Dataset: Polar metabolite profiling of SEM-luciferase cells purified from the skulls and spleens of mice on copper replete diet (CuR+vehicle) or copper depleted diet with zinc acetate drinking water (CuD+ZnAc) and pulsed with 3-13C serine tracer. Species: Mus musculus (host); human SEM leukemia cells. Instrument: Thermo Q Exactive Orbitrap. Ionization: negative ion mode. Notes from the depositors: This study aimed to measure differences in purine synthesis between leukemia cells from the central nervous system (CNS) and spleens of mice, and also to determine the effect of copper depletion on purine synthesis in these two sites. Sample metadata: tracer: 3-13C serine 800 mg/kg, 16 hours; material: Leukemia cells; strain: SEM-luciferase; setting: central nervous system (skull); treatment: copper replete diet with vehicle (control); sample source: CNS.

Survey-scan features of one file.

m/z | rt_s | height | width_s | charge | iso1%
200.003 | 673 | 1.8e5 | 14 | - | -
157.051 | 673 | 1.6e5 | 34 | - | -
312.009 | 674 | 7.6e5 | 27 | - | -
175.019 | 674 | 5.0e5 | 30 | - | -
643.120 | 674 | 3.4e5 | 13 | - | -
130.088 | 674 | 2.3e5 | 57 | - | -
93.035 | 674 | 2.1e5 | 21 | - | -
231.015 | 674 | 1.9e5 | 15 | - | -
149.046 | 674 | 1.6e5 | 22 | - | -
441.071 | 675 | 8.5e5 | 15 | 1 | 28
409.101 | 676 | 1.1e6 | 25 | 1 | 20
304.997 | 676 | 8.5e5 | 14 | - | -
381.049 | 676 | 7.3e5 | 32 | - | -
929.305 | 676 | 5.2e5 | 16 | - | -
364.022 | 676 | 1.9e5 | 7 | - | -
82.030 | 676 | 1.8e5 | 13 | - | -
148.967 | 676 | 1.7e5 | 13 | - | -
82.961 | 676 | 1.7e5 | 5 | - | -
395.026 | 676 | 1.6e5 | 8 | - | -
236.024 | 677 | 1.5e6 | 13 | - | -
427.056 | 677 | 1.5e6 | 20 | 1 | 19
263.022 | 677 | 5.2e5 | 13 | - | -
100.988 | 677 | 3.5e5 | 15 | - | -
426.059 | 677 | 3.0e5 | 19 | - | -
347.042 | 677 | 2.1e5 | 28 | - | -
744.089 | 679 | 4.6e6 | 13 | 1 | 34
306.016 | 679 | 2.2e6 | 12 | - | -
166.044 | 679 | 1.3e6 | 15 | - | -
365.019 | 679 | 6.1e5 | 12 | - | -
245.012 | 679 | 4.5e5 | 16 | - | -
464.148 | 679 | 3.0e5 | 15 | - | -
322.972 | 679 | 2.9e5 | 16 | - | -
291.017 | 679 | 2.7e5 | 13 | - | -
321.009 | 679 | 2.5e5 | 10 | - | -
208.948 | 679 | 2.4e5 | 15 | - | -
283.068 | 679 | 2.4e5 | 14 | - | -
505.085 | 679 | 1.9e5 | 20 | - | -
106.993 | 679 | 1.9e5 | 14 | - | -
214.997 | 679 | 1.7e5 | 8 | - | -
82.679 | 679 | 1.6e5 | 9 | - | -
148.955 | 680 | 2.2e6 | 12 | - | -
273.007 | 680 | 1.8e6 | 16 | 1 | 12
186.965 | 680 | 1.0e6 | 13 | - | -
200.966 | 680 | 7.3e5 | 12 | - | -
254.982 | 680 | 5.1e5 | 17 | - | -
204.980 | 680 | 4.5e5 | 10 | - | -
288.006 | 680 | 4.1e5 | 14 | - | -
233.012 | 680 | 3.4e5 | 14 | - | -
235.027 | 680 | 2.3e5 | 17 | - | -
930.307 | 680 | 2.3e5 | 13 | - | -
265.021 | 681 | 1.6e6 | 20 | - | -
289.002 | 681 | 1.3e6 | 16 | - | -
110.970 | 681 | 1.1e6 | 14 | - | -
209.977 | 681 | 7.2e5 | 16 | - | -
391.053 | 681 | 7.2e5 | 25 | - | -
132.995 | 681 | 6.5e5 | 14 | - | -
205.036 | 681 | 5.8e5 | 16 | - | -
272.011 | 681 | 4.7e5 | 16 | - | -
221.939 | 681 | 4.0e5 | 13 | - | -
202.942 | 681 | 3.8e5 | 9 | - | -
261.007 | 681 | 2.9e5 | 13 | - | -
766.072 | 681 | 2.4e5 | 8 | - | -
513.092 | 681 | 2.1e5 | 47 | - | -
289.950 | 681 | 2.0e5 | 13 | - | -
826.080 | 681 | 2.0e5 | 7 | - | -
157.088 | 681 | 1.9e5 | 15 | - | -
147.050 | 681 | 1.8e5 | 20 | - | -
201.022 | 681 | 1.7e5 | 8 | - | -
394.053 | 681 | 1.6e5 | 16 | - | -
298.918 | 682 | 8.8e5 | 12 | - | -
281.016 | 682 | 7.0e5 | 20 | - | -
453.090 | 682 | 5.4e5 | 47 | - | -
335.063 | 682 | 4.0e5 | 24 | - | -
131.999 | 682 | 2.8e5 | 13 | - | -
423.080 | 682 | 2.2e5 | 22 | - | -
159.067 | 682 | 2.1e5 | 28 | - | -
213.079 | 682 | 1.9e5 | 21 | - | -
82.678 | 682 | 1.7e5 | 8 | - | -
425.096 | 682 | 1.6e5 | 8 | - | -
210.973 | 683 | 2.4e6 | 16 | - | -
153.991 | 683 | 9.9e5 | 25 | - | -
318.095 | 683 | 4.0e5 | 13 | - | -
373.044 | 683 | 2.5e5 | 14 | - | -
154.948 | 683 | 2.3e5 | 13 | - | -
96.960 | 684 | 4.0e6 | 14 | - | -
78.959 | 684 | 1.8e6 | 10 | - | -
288.951 | 684 | 1.5e6 | 16 | - | -
201.041 | 684 | 1.3e6 | 15 | - | -
215.057 | 684 | 9.1e5 | 17 | - | -
270.940 | 684 | 7.1e5 | 15 | - | -
155.035 | 684 | 4.9e5 | 16 | - | -
203.020 | 684 | 4.9e5 | 14 | - | -
88.984 | 684 | 3.2e5 | 12 | - | -
222.937 | 684 | 3.1e5 | 10 | - | -
510.958 | 684 | 2.3e5 | 15 | - | -
88.993 | 684 | 2.1e5 | 10 | - | -
588.078 | 685 | 3.2e6 | 14 | 1 | 30
155.977 | 685 | 1.6e5 | 14 | - | -
229.987 | 685 | 1.5e5 | 7 | - | -
293.535 | 687 | 1.2e6 | 10 | - | -
287.954 | 687 | 4.5e5 | 16 | - | -
137.036 | 687 | 3.1e5 | 23 | - | -
399.061 | 687 | 2.8e5 | 15 | - | -
269.943 | 687 | 2.1e5 | 13 | - | -
375.039 | 687 | 1.5e5 | 9 | - | -
327.182 | 687 | 1.5e5 | 8 | - | -
205.000 | 688 | 9.2e5 | 17 | - | -
303.037 | 688 | 7.2e5 | 24 | - | -
251.078 | 688 | 2.7e5 | 14 | - | -
273.026 | 688 | 2.0e5 | 17 | - | -
153.985 | 688 | 1.8e5 | 10 | - | -
163.077 | 688 | 1.7e5 | 8 | - | -
143.072 | 688 | 1.6e5 | 7 | - | -
319.032 | 688 | 1.5e5 | 7 | - | -
201.136 | 689 | 1.2e6 | 24 | - | -
306.068 | 689 | 7.1e5 | 13 | 2 | 62
377.015 | 689 | 3.0e5 | 9 | - | -
171.103 | 689 | 2.4e5 | 10 | - | -
229.036 | 689 | 2.1e5 | 14 | - | -
82.996 | 689 | 1.7e5 | 9 | - | -
166.976 | 690 | 2.9e6 | 13 | - | -
562.950 | 690 | 6.9e5 | 10 | - | -
176.927 | 690 | 3.9e5 | 8 | - | -
667.068 | 690 | 3.8e5 | 14 | - | -
275.089 | 690 | 3.6e5 | 8 | - | -
417.024 | 690 | 2.9e5 | 9 | - | -
294.037 | 690 | 2.9e5 | 13 | - | -
173.082 | 690 | 2.1e5 | 29 | - | -
320.064 | 690 | 1.8e5 | 6 | - | -
163.040 | 690 | 1.7e5 | 8 | - | -
82.030 | 690 | 1.6e5 | 21 | - | -
304.554 | 690 | 1.6e5 | 6 | - | -
504.946 | 691 | 1.9e6 | 17 | - | -
408.049 | 691 | 1.2e6 | 17 | - | -
633.131 | 691 | 4.9e5 | 13 | - | -
503.056 | 691 | 3.3e5 | 7 | - | -
304.062 | 691 | 2.9e5 | 15 | - | -
116.072 | 691 | 2.2e5 | 25 | - | -
104.036 | 691 | 1.8e5 | 8 | - | -
669.064 | 691 | 1.7e5 | 9 | - | -
78.959 | 692 | 4.0e6 | 16 | - | -
264.943 | 692 | 2.5e6 | 8 | - | -
112.988 | 692 | 1.4e6 | 27 | - | -
138.971 | 692 | 1.3e6 | 13 | - | -
323.030 | 692 | 1.2e6 | 17 | 1 | 15
240.978 | 692 | 4.8e5 | 13 | - | -
826.080 | 692 | 3.7e5 | 8 | 3 | 92
231.015 | 692 | 2.8e5 | 18 | - | -
756.660 | 692 | 2.6e5 | 8 | - | -
322.995 | 692 | 2.5e5 | 17 | - | -
268.938 | 692 | 2.2e5 | 8 | - | -
113.036 | 692 | 2.0e5 | 27 | - | -
383.999 | 692 | 1.8e5 | 13 | - | -
419.016 | 692 | 1.8e5 | 8 | - | -
520.918 | 692 | 1.7e5 | 10 | - | -
496.990 | 694 | 1.4e6 | 15 | 1 | 13
153.991 | 694 | 1.2e6 | 14 | - | -
709.118 | 694 | 1.1e6 | 13 | 1 | 35
251.962 | 694 | 6.4e5 | 10 | - | -
304.983 | 694 | 6.2e5 | 14 | - | -
762.101 | 694 | 3.8e5 | 13 | - | -
246.063 | 694 | 3.6e5 | 12 | - | -
966.937 | 694 | 3.0e5 | 12 | - | -
472.979 | 694 | 2.9e5 | 13 | - | -
617.157 | 694 | 2.7e5 | 13 | - | -
97.960 | 694 | 2.5e5 | 10 | - | -
112.004 | 694 | 2.0e5 | 13 | - | -
505.933 | 694 | 1.9e5 | 8 | - | -
168.031 | 694 | 1.8e5 | 14 | - | -
261.949 | 694 | 1.8e5 | 13 | - | -
492.934 | 695 | 3.3e6 | 15 | 1 | 19
186.005 | 695 | 1.4e6 | 17 | - | -
118.942 | 695 | 1.4e6 | 14 | - | -
602.914 | 695 | 6.6e5 | 13 | - | -
158.926 | 695 | 5.0e5 | 14 | - | -
535.885 | 695 | 3.7e5 | 15 | - | -
115.040 | 695 | 3.1e5 | 20 | - | -
176.918 | 695 | 2.9e5 | 7 | - | -
359.991 | 695 | 2.6e5 | 9 | - | -
87.045 | 695 | 2.1e5 | 25 | - | -
135.971 | 695 | 1.9e5 | 16 | - | -
282.954 | 695 | 1.7e5 | 9 | - | -
98.956 | 696 | 1.9e6 | 12 | - | -
196.924 | 696 | 1.1e6 | 9 | - | -
261.074 | 696 | 1.0e6 | 15 | - | -
288.988 | 696 | 7.5e5 | 13 | - | -
306.999 | 696 | 4.0e5 | 12 | - | -
187.025 | 696 | 3.1e5 | 27 | - | -
505.949 | 696 | 2.8e5 | 17 | - | -
302.967 | 696 | 2.2e5 | 9 | - | -
193.062 | 696 | 1.9e5 | 14 | - | -
272.993 | 697 | 8.9e5 | 14 | - | -
142.015 | 697 | 7.5e5 | 12 | - | -
197.914 | 697 | 4.6e5 | 6 | - | -
580.931 | 697 | 4.1e5 | 15 | - | -
229.047 | 697 | 2.9e5 | 12 | - | -
168.964 | 697 | 2.8e5 | 15 | - | -
420.997 | 697 | 1.9e5 | 8 | - | -
270.977 | 697 | 1.8e5 | 8 | - | -
171.067 | 697 | 1.7e5 | 15 | - | -
